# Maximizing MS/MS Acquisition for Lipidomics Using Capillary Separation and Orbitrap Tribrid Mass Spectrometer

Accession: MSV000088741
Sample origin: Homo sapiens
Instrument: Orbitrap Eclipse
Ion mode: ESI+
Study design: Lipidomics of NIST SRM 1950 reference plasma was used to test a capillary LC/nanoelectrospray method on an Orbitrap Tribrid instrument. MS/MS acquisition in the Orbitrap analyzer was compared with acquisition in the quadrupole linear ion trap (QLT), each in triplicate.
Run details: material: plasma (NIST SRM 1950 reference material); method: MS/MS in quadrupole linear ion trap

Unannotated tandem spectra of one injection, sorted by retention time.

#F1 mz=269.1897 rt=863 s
- major: 99.0611; 54.9221
- minor: 251.0490; 213.0201; 209.1391; 163.1350; 149.0870; 137.0790; 135.1440; 123.0780; 121.1161; 111.0890; 109.0630; 107.1100; 97.0650; 95.0561; 85.0920; 83.0970; 81.0741; 71.0701; 68.9980; 56.9791

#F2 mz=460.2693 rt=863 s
- major: 404.1710; 403.1021; 370.1691; 300.1990; 246.2380; 240.0610; 239.0660; 225.9600; 224.9581; 222.0060; 221.0181; 216.1770; 166.9651; 150.0511; 148.9710; 123.0860; 119.0800
- minor: 348.0721; 299.8740; 298.9470; 91.0561; 73.0300

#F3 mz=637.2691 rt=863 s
- major: 581.2261; 525.1880
- minor: 619.4210; 582.0740; 580.4670; 524.6740; 485.2080; 469.2061; 468.8710; 449.1050; 393.0551; 367.7000; 336.9440; 189.1590; 161.0760; 119.0490; 83.0550

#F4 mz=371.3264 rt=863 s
- major: 355.0800; 285.0400; 268.2060; 147.0741; 129.0121; 111.0991; 101.0331; 91.1100; 73.0301; 71.0340; 57.0171
- minor: 301.0291; 299.0070; 268.7710; 169.0580; 167.0350; 150.9220; 149.0361; 120.1490; 119.1610; 83.0241; 54.9960

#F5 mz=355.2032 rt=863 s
- major: 299.1060; 284.9930; 231.0701; 90.9700; 73.0101; 56.9210
- minor: 337.1660; 295.1271; 269.0440; 267.0651; 199.1120; 175.0190; 151.0601; 149.0750; 121.0981; 119.0170; 107.0291; 97.0520; 83.1150; 81.0051; 68.9631; 54.9361

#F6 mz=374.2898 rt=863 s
- major: 356.3610; 318.0490; 302.9990; 286.9420; 285.7101; 283.1421; 279.3140; 251.2021; 201.9330; 177.1101; 143.0930; 129.0690; 123.1391; 110.9810; 109.0431; 102.0190; 101.0530; 99.0460; 94.9700; 90.9890; 81.0800; 73.0740

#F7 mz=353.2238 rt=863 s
- major: 335.1690; 297.1371; 295.2381; 253.1010; 241.0190; 195.0150; 123.1150; 121.1020; 119.0901; 109.0350; 99.0850; 97.0330; 89.0660; 80.9880; 56.9380
- minor: 307.2640; 279.2690; 277.1730; 163.0590; 85.0611; 83.0690; 70.9750

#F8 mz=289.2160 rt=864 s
- major: 272.1900; 271.1700; 243.0840; 229.1330; 215.1121; 187.1250; 173.1130; 161.1870; 147.1020; 135.0370; 133.0220; 123.0370; 121.0610; 119.0840; 109.0580; 107.0570; 99.0311; 85.0600; 81.0740
- minor: 201.2190; 171.0600; 145.1250

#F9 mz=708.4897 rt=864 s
- major: 708.4890; 277.1300; 233.1871; 184.0381; 177.0360; 133.1281; 88.9810; 87.0791; 71.0470
- minor: 579.2200; 436.9160; 321.1910; 303.1060; 255.0580; 221.1891; 190.9400; 175.0121; 147.0361; 131.0220; 123.0720; 121.0050; 102.1110

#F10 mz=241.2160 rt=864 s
- major: 223.2451; 222.9430; 213.1710; 199.0471; 184.9900; 158.9600; 157.0230; 149.1010; 135.0850; 121.1170; 111.0931; 109.0551; 107.1091; 104.9990; 97.0790; 94.9531; 81.0431; 71.0381; 68.9960; 67.0061; 57.0350; 54.9920

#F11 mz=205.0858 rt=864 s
- major: 164.9660; 164.0860; 149.9610; 148.9541
- minor: 191.1161; 187.9010; 178.0940; 159.9381; 145.9230; 136.1501; 135.1281; 123.0220; 122.0210; 121.0570; 120.0131; 119.0740; 96.9640; 94.0741; 87.9831; 57.9200; 56.9831; 54.9120

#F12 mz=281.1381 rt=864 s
- major: 266.9391; 265.0330; 263.2510; 225.1741; 150.9620; 149.9300; 149.0000; 137.0740; 135.1310; 111.0580; 109.0590; 95.1031; 91.0400; 85.0770; 83.0660; 80.9670; 72.9610; 70.9490; 69.0130; 67.0640; 56.9580; 54.9020

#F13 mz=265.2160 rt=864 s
- major: 247.0181; 237.0571; 223.0560; 204.8911; 177.0030; 163.0721; 159.0201; 149.0551; 135.0741; 133.0011; 123.0991; 121.0461; 111.0730; 109.1250; 107.0720; 97.0360; 95.0701; 93.0481; 83.0830; 68.9710; 67.0690; 56.9460

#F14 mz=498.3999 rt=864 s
- major: 481.3900; 134.0400; 133.1150; 123.0661; 119.0441; 89.0110; 85.0850; 83.0020; 71.0110; 56.9910
- minor: 456.0610; 439.3831; 412.7431; 392.2910; 197.1220; 194.8530; 177.0311; 164.9010; 97.0410; 90.0150; 85.9680; 84.0540

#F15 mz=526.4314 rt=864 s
- major: 508.2601; 476.3490; 473.2770; 375.7500; 227.2010; 177.1690; 133.0040; 123.1420; 102.0551; 89.0530; 87.0151; 85.0970
- minor: 509.2240; 469.9370; 456.5240; 455.3990; 453.1020; 423.2780; 201.8831; 184.0830; 115.0300; 87.9970

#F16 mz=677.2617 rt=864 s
- major: 645.2120; 619.2010
- minor: 659.4080; 659.0980; 645.7501; 644.2690; 621.2830; 605.2281; 602.3530; 601.2960; 587.0560; 561.2671; 517.1151; 497.0090; 471.2590; 449.2660; 391.1251; 367.1591; 290.1671; 134.1110; 102.0760; 81.0551

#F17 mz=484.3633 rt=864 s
- major: 327.1680; 284.9051; 284.2710; 216.1040; 202.1250; 177.1480; 133.0961; 123.1030; 102.1240; 89.0311; 85.0630; 57.0171
- minor: 467.3420; 431.3700; 412.8930; 335.3260; 334.8370; 216.9921; 184.1740; 101.0601; 81.0331; 70.9620

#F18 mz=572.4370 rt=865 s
- major: 537.2480; 301.0300; 295.0681; 262.9570; 177.1300; 133.9780; 133.0271; 119.0440; 90.0540; 89.0360; 71.0440
- minor: 556.2830; 555.2130; 501.2851; 339.3661; 277.0901; 267.0110; 202.1700; 184.1300; 167.9161; 160.9631; 84.9650

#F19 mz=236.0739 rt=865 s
- major: 219.0540; 180.0970; 140.9120; 95.0910; 56.9401
- minor: 221.1800; 218.2270; 179.1110; 158.9871; 152.0500; 136.0031; 135.0181; 123.1600; 110.0620; 105.0350; 104.0010; 91.0340; 81.0490; 76.9741; 59.0111; 57.9180; 55.9590

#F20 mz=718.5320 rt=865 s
- major: 177.0230; 133.0490; 89.1031; 86.9690; 85.0650
- minor: 700.4421; 608.0750; 568.4440; 567.8860; 503.2600; 475.7410; 467.6981; 437.1971; 284.0351; 221.1790; 202.0180; 184.1870; 130.9830; 102.0981; 97.0640; 83.1170; 71.0460

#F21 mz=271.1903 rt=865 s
- major: 271.1880; 81.0471; 56.9690
- minor: 253.1350; 215.0800; 163.0020; 147.0260; 142.0421; 123.1080; 121.0900; 111.0400; 107.1411; 99.0421; 97.1180; 95.0900; 88.0920; 85.0030; 83.0571; 71.0290; 69.0051; 67.0240; 54.9830

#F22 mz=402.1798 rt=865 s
- major: 314.0850; 301.1100; 296.1040; 295.1281; 240.1140; 239.1250; 225.9691; 225.0060; 222.0831; 221.0800; 171.0850; 148.9751; 124.9540; 111.0771; 100.0171; 99.0510
- minor: 347.1690; 300.0681; 227.0180; 185.0480; 166.9561; 71.0540

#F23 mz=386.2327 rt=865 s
- major: 240.0300; 239.0660; 226.0180; 224.9870; 119.0670
- minor: 369.1100; 327.0760; 299.9810; 228.0770; 226.9421; 222.0730; 220.9960; 166.9560; 150.0710; 149.0200; 135.0541; 121.0350; 99.0880; 91.1111; 84.9090; 74.0390; 73.0090

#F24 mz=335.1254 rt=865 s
- major: 318.2350; 308.1911; 301.3631; 295.0511; 276.2260; 231.1530; 196.1420; 176.9421; 149.0731; 135.0971; 134.0500; 133.0530; 125.1271; 123.1390; 121.0401; 109.0410; 89.0480; 85.0110; 80.9700; 71.0380; 69.0380; 57.0140

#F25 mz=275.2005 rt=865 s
- major: 257.1760; 197.0140; 104.9901
- minor: 233.1501; 215.0650; 201.1430; 186.9981; 177.1510; 163.0801; 158.9911; 149.1240; 147.0240; 145.0511; 135.1770; 133.0770; 123.1250; 121.0810; 109.0230; 107.0210; 95.0440; 85.0030; 57.0110

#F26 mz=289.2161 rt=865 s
- major: 271.1910
- minor: 270.2511; 253.1781; 235.2181; 217.1170; 181.1321; 160.9070; 157.9261; 127.1460; 123.0280; 121.0661; 119.1210; 111.0000; 109.1070; 105.0010; 99.0851; 97.0270; 85.0150; 83.1030; 80.9481; 69.0800; 56.9560

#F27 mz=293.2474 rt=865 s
- major: 123.0420
- minor: 275.1440; 257.1260; 237.0331; 202.0880; 201.0631; 197.0370; 148.9510; 137.1391; 135.1040; 111.0420; 109.1241; 102.0200; 101.0680; 95.1250; 85.0590; 83.0190; 81.0991; 71.0260; 68.9320; 58.9590; 56.9990

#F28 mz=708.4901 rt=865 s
- major: 692.3821; 449.1681; 362.9700; 328.1331; 278.1460; 275.2711; 257.2350; 233.1420; 184.1701; 133.0941; 89.0830; 71.0660
- minor: 691.4031; 649.4580; 635.4790; 408.2801; 234.8640; 213.8321; 211.0000; 202.8650; 177.1040; 131.1570

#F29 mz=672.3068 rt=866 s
- major: 657.2830; 623.4920; 623.1510; 567.0941; 177.1420; 133.0051; 89.0520; 85.0240; 83.0790; 71.0471
- minor: 657.7261; 639.3310; 625.4200; 601.2141; 583.2860; 566.2040; 526.2061; 459.3331; 175.0960; 131.0681; 117.0810; 86.9820

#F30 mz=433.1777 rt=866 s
- major: 135.1351; 120.1131; 119.0370
- minor: 416.0391; 415.2540; 320.9330; 210.9730; 208.9510; 148.9471; 147.0080; 140.9830; 136.0871; 132.9611; 128.9871; 123.1500; 111.0250; 98.9850; 85.0320; 81.0170; 71.0011; 68.9940; 57.0140
